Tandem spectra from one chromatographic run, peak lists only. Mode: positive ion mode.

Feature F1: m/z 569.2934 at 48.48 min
mz,intensity
513.231,15
457.169,100
401.106,18

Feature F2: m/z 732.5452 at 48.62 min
mz,intensity
186.041,10
184.977,24
184.004,100

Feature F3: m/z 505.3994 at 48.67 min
mz,intensity
497.192,14
488.492,40
487.521,100
478.299,5
469.542,5
449.333,21
448.437,6
447.476,17
445.482,5
417.234,7
363.405,6
295.270,7
135.177,4
123.103,4

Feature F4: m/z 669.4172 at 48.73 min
mz,intensity
660.474,17
652.524,20
651.682,80
650.980,19
634.724,17
627.023,18
624.539,22
613.608,36
611.389,100
593.552,12
566.946,13
475.362,15
438.967,18
136.991,12

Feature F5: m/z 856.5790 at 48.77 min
mz,intensity
838.748,21
821.607,9
813.064,5
810.679,7
798.182,12
796.627,20
769.314,8
671.635,13
572.496,6
570.417,11
463.265,5
387.321,6
185.056,23
183.959,100

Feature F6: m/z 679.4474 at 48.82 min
mz,intensity
661.438,4
623.386,16
605.375,6
567.323,69
551.329,9
549.312,7
511.261,100
495.266,30
493.250,9
455.198,10
439.203,21
185.077,8
184.073,55

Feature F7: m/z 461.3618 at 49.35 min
mz,intensity
321.245,26
307.226,27
303.141,99
289.130,100
155.105,63
149.010,8
141.102,70
113.052,12
99.135,36
85.063,30
83.112,6

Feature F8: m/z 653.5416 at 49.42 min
mz,intensity
635.593,24
597.319,38
371.392,21
343.301,44
342.352,100
341.266,55
339.345,20
212.110,15
211.112,16
201.070,15
198.990,15
185.106,16
183.076,15
166.970,14

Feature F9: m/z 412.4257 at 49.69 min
mz,intensity
394.453,100
301.194,28

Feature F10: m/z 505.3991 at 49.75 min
mz,intensity
499.927,5
497.028,41
489.249,6
488.462,52
487.525,100
482.523,4
461.511,13
449.433,4
445.434,7
436.944,4
435.375,6
431.413,11
281.139,5
191.183,4

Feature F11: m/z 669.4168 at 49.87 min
mz,intensity
661.226,9
652.634,4
651.600,47
613.623,7
611.509,100
593.438,5
507.605,6
506.378,5
499.563,4
489.564,22
488.594,12
251.253,6
250.258,24
238.267,5

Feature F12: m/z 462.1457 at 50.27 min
mz,intensity
430.090,28
360.029,69
359.028,29
342.018,100
341.017,34
225.043,4
167.055,3
150.042,5
149.045,19
147.066,7

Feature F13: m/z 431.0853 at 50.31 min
mz,intensity
361.080,12
343.076,100
342.116,13
341.106,15

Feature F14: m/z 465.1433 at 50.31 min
mz,intensity
447.420,7
432.088,34
362.026,73
361.027,28
360.028,11
344.016,100
343.015,40
342.018,26
337.082,5
225.057,5
167.055,5
151.041,11
149.045,18
95.085,5

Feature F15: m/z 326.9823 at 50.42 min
mz,intensity
326.984,100
310.964,1
98.984,1

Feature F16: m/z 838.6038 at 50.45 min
mz,intensity
780.672,6
697.705,7
653.608,100
652.578,17
651.612,8
627.688,21

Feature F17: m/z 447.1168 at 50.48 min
mz,intensity
431.087,8
361.026,71
360.029,12
359.029,13
343.015,100
342.018,17
341.019,14
326.987,5
225.044,6
167.055,4
151.042,9
149.045,24
149.023,33
147.065,8

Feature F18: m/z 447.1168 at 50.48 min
mz,intensity
431.103,100
429.974,3
343.014,3
307.203,6
289.035,19
141.035,13
99.016,3

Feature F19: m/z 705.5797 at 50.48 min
mz,intensity
186.078,11
185.077,27
184.073,100
125.000,4

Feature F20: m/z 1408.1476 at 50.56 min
mz,intensity
888.583,18
887.663,72
886.750,51
718.662,4
717.648,3
705.578,17
704.612,100
703.704,85
686.681,3

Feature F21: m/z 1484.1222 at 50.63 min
mz,intensity
964.647,100
963.647,92
795.667,9
794.650,7
781.581,81
780.602,79
718.620,4
704.621,44
703.636,54

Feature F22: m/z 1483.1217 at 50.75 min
mz,intensity
963.668,100
794.685,9
780.611,79
703.675,47

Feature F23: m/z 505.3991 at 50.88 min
mz,intensity
496.907,26
488.532,100
487.464,86
477.555,12
470.474,8
460.717,9
447.533,11
433.522,10
432.462,20
407.463,5
377.254,6
363.449,6
281.283,6
225.220,4

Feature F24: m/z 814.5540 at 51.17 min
mz,intensity
756.612,7
716.573,7
673.547,6
629.603,100
628.678,19
627.604,10

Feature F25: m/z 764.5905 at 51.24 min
mz,intensity
706.636,69
666.568,6
623.614,100
579.612,20
578.652,3
577.652,4
184.041,9

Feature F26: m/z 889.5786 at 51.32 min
mz,intensity
880.266,4
856.327,4
629.550,16
345.280,18
341.305,12
309.964,5
289.251,12
192.031,4
184.073,100
145.151,4
114.111,5
111.128,4
111.099,4
104.108,5

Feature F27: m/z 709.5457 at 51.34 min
mz,intensity
186.078,24
185.077,34
184.073,100
125.000,6

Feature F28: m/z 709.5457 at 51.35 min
mz,intensity
185.998,22
185.001,37
183.998,100

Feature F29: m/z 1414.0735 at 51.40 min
mz,intensity
1354.060,4
890.687,8
889.630,5
721.654,15
720.654,13
708.564,19
707.625,91
706.768,100

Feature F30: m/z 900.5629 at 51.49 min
mz,intensity
715.469,14
630.893,6
618.552,9
514.777,7
511.125,6
467.315,6
450.295,6
369.836,6
283.019,35
276.101,13
244.076,6
220.267,6
213.755,7
184.073,100

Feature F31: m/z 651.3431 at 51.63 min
mz,intensity
634.208,100
632.614,5
341.376,6
321.964,39
295.220,81
277.251,12

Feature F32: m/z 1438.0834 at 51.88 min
mz,intensity
1380.141,3
1379.132,4
915.715,6
889.716,5
747.684,5
746.680,14
733.649,29
732.655,100
721.658,4
720.700,14
707.661,26
706.662,91

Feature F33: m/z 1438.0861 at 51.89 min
mz,intensity
1379.099,6
915.681,6
889.625,5
746.643,14
732.609,100
720.623,13
706.600,88

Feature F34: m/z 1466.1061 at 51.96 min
mz,intensity
1407.252,4
1406.164,3
916.734,5
915.731,4
748.786,4
747.687,16
746.680,10
734.667,28
733.678,100
732.692,78

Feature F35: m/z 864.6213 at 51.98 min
mz,intensity
806.597,25
702.563,11
679.711,12
653.673,7
540.608,100
522.595,9

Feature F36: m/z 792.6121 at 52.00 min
mz,intensity
609.485,16
587.504,9
185.077,8
184.073,100
146.982,21

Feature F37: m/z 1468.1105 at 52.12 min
mz,intensity
1450.514,3
960.752,4
783.186,3
780.666,4
656.934,3
476.360,4
315.771,3
191.134,4
186.077,10
185.077,24
184.073,100
173.893,4
124.999,7
98.984,5

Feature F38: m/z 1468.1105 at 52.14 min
mz,intensity
1409.299,7
1408.226,4
918.832,5
917.842,5
916.804,5
749.696,11
748.696,13
747.717,12
746.671,4
736.752,21
735.675,65
734.706,100
733.678,85
732.646,31

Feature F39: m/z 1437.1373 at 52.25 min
mz,intensity
916.460,6
915.618,94
746.602,8
733.566,3
732.593,100
719.630,4
705.662,58
704.792,5

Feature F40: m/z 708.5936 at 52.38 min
mz,intensity
186.078,24
185.077,35
184.073,100

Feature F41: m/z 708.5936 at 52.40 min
mz,intensity
690.686,4
185.987,20
184.981,33
183.990,100

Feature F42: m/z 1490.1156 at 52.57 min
mz,intensity
1431.141,7
941.689,6
915.654,6
772.657,13
758.647,100
746.666,13
732.635,90

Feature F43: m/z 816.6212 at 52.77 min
mz,intensity
758.705,30
757.474,14
718.661,6
675.747,9
631.672,100
630.748,16
629.662,11
605.763,4
603.616,7
184.080,26

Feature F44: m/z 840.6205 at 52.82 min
mz,intensity
822.785,4
782.671,51
781.565,3
699.606,4
655.631,100
654.636,15
653.664,9
629.688,4

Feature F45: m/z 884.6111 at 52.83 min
mz,intensity
866.831,100
866.069,40
826.641,24
824.619,83
823.929,22
808.667,25
743.626,22
630.153,25
606.857,33
605.530,43
599.721,38
549.555,26
505.501,55
184.027,26

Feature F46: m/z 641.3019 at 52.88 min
mz,intensity
624.214,100
340.019,27
267.252,58
249.297,4

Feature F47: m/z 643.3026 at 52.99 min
mz,intensity
626.838,3
626.233,100
624.874,3
624.034,6
359.346,4
342.103,15
341.146,5
340.026,5
269.318,9
268.225,14
267.218,35
249.264,3

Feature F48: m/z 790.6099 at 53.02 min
mz,intensity
732.620,86
731.552,32
730.555,57
729.635,6
692.503,21
662.356,4
649.571,100
605.623,83
604.587,8
603.683,7
591.575,38
524.410,6
183.970,87

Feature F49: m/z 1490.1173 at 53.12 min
mz,intensity
1433.046,9
1432.118,7
941.613,5
774.699,7
773.628,17
772.560,10
760.631,39
759.634,100
758.652,80
747.686,14
746.653,11
734.593,30
733.623,87
732.625,73

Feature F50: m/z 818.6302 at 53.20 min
mz,intensity
800.768,15
783.821,9
780.698,24
760.692,47
759.738,100
720.603,39
677.874,11
649.700,22
635.783,20
633.716,75
607.688,84
606.821,23
605.638,11
184.052,43

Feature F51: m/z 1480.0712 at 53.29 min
mz,intensity
1422.164,11
943.617,10
773.728,8
761.616,37
760.680,81
759.676,100
758.704,45
737.647,7
736.581,16
734.805,8
723.704,35
722.715,69
721.701,67
720.664,35

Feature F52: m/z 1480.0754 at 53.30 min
mz,intensity
1421.229,12
904.906,6
903.743,4
774.663,6
773.725,19
772.727,8
760.649,41
759.638,100
758.682,52
735.698,10
734.632,5
722.654,24
721.718,62
720.659,52

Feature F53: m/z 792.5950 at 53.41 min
mz,intensity
651.575,100
650.624,49
649.607,10
607.637,37
606.637,9
605.641,5
183.985,44

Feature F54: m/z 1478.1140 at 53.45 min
mz,intensity
1419.269,5
941.731,6
903.762,5
772.701,15
758.662,100
734.687,14
720.672,92

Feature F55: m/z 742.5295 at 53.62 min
mz,intensity
683.463,5
601.510,31
600.507,3
559.469,14
537.488,11
315.280,7
314.277,14
313.274,10
184.073,100
146.982,21
95.085,3

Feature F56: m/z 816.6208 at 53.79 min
mz,intensity
718.488,10
631.565,18
605.553,9
184.073,100

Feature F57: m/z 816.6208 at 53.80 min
mz,intensity
758.769,12
757.697,7
718.649,9
675.637,10
631.681,100
630.778,4
629.777,3
605.643,21
184.078,6

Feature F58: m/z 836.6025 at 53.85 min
mz,intensity
754.674,6
749.596,5
651.621,100
186.054,5
184.986,15
183.992,68

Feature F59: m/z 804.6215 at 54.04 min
mz,intensity
745.479,12
649.519,26
621.486,35
605.551,100
599.503,4
339.290,3
265.253,6
184.073,68
146.982,9
102.055,6

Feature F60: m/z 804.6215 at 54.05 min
mz,intensity
746.673,27
745.599,18
649.612,23
605.643,100

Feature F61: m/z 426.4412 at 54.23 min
mz,intensity
410.173,9
409.449,100
408.503,97
407.852,27
399.350,8
392.466,16
381.431,18
366.349,9
350.848,17
300.372,8
293.299,10
269.205,10
181.215,10
180.121,9

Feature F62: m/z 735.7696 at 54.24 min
mz,intensity
718.606,17
595.585,3
387.308,17
378.320,6
376.298,87
369.448,100
368.435,100
364.292,3
361.301,19
350.279,31
184.017,3

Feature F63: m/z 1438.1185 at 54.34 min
mz,intensity
1380.148,4
1379.076,4
930.723,5
929.691,10
875.668,4
761.659,5
760.652,16
747.615,28
746.632,70
707.659,4
706.655,12
693.583,30
692.610,100
691.678,4

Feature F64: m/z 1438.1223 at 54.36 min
mz,intensity
1379.115,6
929.661,11
760.670,15
747.648,9
746.625,73
706.636,10
692.611,100
691.722,7
690.633,7

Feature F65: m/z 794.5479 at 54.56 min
mz,intensity
735.575,45
653.659,4
652.635,5
611.605,9
185.008,16
184.006,100

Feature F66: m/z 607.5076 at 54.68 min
mz,intensity
589.617,17
551.420,24
311.326,3
309.312,6
279.258,100
277.339,3
267.307,4
266.317,7
265.262,5
225.118,5
187.095,3
149.122,4
135.135,3

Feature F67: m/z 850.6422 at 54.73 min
mz,intensity
832.619,4
792.648,5
791.682,6
768.661,22
752.714,5
749.652,12
665.728,11
651.612,100
262.191,4
221.987,4

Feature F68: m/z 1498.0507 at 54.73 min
mz,intensity
1439.211,9
949.867,17
915.706,17
808.688,7
806.704,15
792.701,13
782.769,16
780.797,13
766.705,100
746.815,7
732.748,73
730.825,7
716.583,13
706.832,8

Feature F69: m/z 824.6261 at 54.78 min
mz,intensity
464.311,5
366.336,11
262.050,5
198.088,3
186.078,6
185.077,13
184.073,100

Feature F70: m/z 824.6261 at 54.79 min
mz,intensity
806.683,28
792.793,14
781.708,9
766.718,67
765.745,27
742.726,14
683.684,8
639.696,100
625.719,40
611.689,20
570.483,10
464.410,74
185.042,12
184.040,32

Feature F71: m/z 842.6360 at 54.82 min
mz,intensity
826.778,4
783.520,35
782.520,4
707.836,3
659.531,24
658.527,8
657.590,9
637.544,6
637.287,4
616.164,4
308.005,11
184.073,100
179.884,3
146.982,20

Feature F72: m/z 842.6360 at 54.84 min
mz,intensity
824.877,4
784.692,19
783.598,100
782.581,15
701.641,5
657.613,86
656.638,10
655.627,9
643.718,6
464.414,9
184.036,5

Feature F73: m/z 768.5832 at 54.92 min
mz,intensity
709.549,18
627.619,10
585.574,3
528.434,3
527.401,7
526.421,3
186.004,4
184.992,20
184.013,100

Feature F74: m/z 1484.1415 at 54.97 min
mz,intensity
1425.166,5
949.730,9
901.749,4
792.634,5
780.674,15
768.678,3
767.651,8
766.660,75
732.718,10
718.676,100
717.786,8
716.672,6
692.742,4

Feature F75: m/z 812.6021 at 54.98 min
mz,intensity
753.584,10
725.560,10
714.761,4
627.598,89
605.715,7
207.965,9
186.091,5
184.979,21
183.986,100

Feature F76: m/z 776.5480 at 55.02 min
mz,intensity
758.589,25
757.619,8
635.577,4
591.592,6
577.619,3
392.262,46
391.275,100
390.293,70
387.290,18
386.283,30
385.276,17
184.038,4

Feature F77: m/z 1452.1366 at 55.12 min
mz,intensity
1393.189,5
917.693,9
901.741,3
748.660,14
735.620,5
734.647,67
732.722,11
718.701,100
717.937,8
716.689,5

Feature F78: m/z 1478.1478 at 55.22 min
mz,intensity
1419.120,7
943.669,10
774.639,14
761.604,4
760.627,68
758.639,4
748.615,4
744.673,28
743.697,7
742.676,4
735.642,5
734.627,20
732.612,11
718.610,100

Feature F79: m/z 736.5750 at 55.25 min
mz,intensity
186.078,10
185.077,25
184.073,100
125.000,3

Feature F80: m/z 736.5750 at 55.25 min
mz,intensity
186.006,10
185.005,30
184.017,100

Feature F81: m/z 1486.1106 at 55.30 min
mz,intensity
1427.071,4
951.729,6
901.695,8
803.911,5
782.688,7
768.705,100
758.725,12
744.683,29
743.983,11
742.686,18
732.520,18
718.693,39
718.085,21
692.630,4

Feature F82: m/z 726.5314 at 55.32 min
mz,intensity
708.584,36
707.589,17
667.506,4
601.544,5
366.269,47
365.272,100
364.274,80
363.358,18
362.290,30
361.274,19

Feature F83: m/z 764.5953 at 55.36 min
mz,intensity
187.081,10
186.078,42
185.077,42
184.073,100
125.000,4

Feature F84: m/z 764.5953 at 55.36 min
mz,intensity
705.604,11
187.010,10
186.021,51
185.023,54
184.005,100

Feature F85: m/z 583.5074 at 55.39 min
mz,intensity
565.617,31
547.707,6
509.583,6
305.358,4
285.231,18
279.276,100
277.324,11
271.298,5
269.222,19
267.175,6
261.250,4
203.152,10
201.156,5
187.167,5

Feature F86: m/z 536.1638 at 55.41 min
mz,intensity
415.037,51
359.029,10
344.976,16
341.018,15
326.966,13
299.062,67
281.051,100
239.095,4
223.064,10
221.084,14
167.055,5
149.045,46
147.066,16

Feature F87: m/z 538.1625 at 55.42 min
mz,intensity
417.035,89
346.974,22
343.015,19
328.963,17
301.059,70
300.062,30
299.062,60
283.048,100
282.052,43
281.051,87
221.084,17
151.042,22
149.045,72
147.066,24

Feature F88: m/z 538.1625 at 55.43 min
mz,intensity
521.246,100
520.585,10
505.215,40
504.253,3
283.081,11
282.106,5
281.063,9

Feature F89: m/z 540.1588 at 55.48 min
mz,intensity
419.032,75
418.035,23
417.034,23
303.056,27
302.059,24
301.059,70
300.062,19
285.046,41
284.048,35
283.048,100
282.052,27
281.051,29
151.041,37
149.045,52

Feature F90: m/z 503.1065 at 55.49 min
mz,intensity
415.037,52
359.029,17
344.977,39
341.018,25
326.966,30
299.062,62
281.051,94
239.095,8
221.084,26
167.055,11
149.045,100
147.066,33

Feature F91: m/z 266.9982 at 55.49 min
mz,intensity
224.979,100

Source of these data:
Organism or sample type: Homo sapiens
MS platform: LTQ Orbitrap Velos
Material: Calu-3 2B4 cells
Method: lipidomics, positive mode
Treatment: MERS-CoV delta4b mutant infection
Time: 7 hours
Data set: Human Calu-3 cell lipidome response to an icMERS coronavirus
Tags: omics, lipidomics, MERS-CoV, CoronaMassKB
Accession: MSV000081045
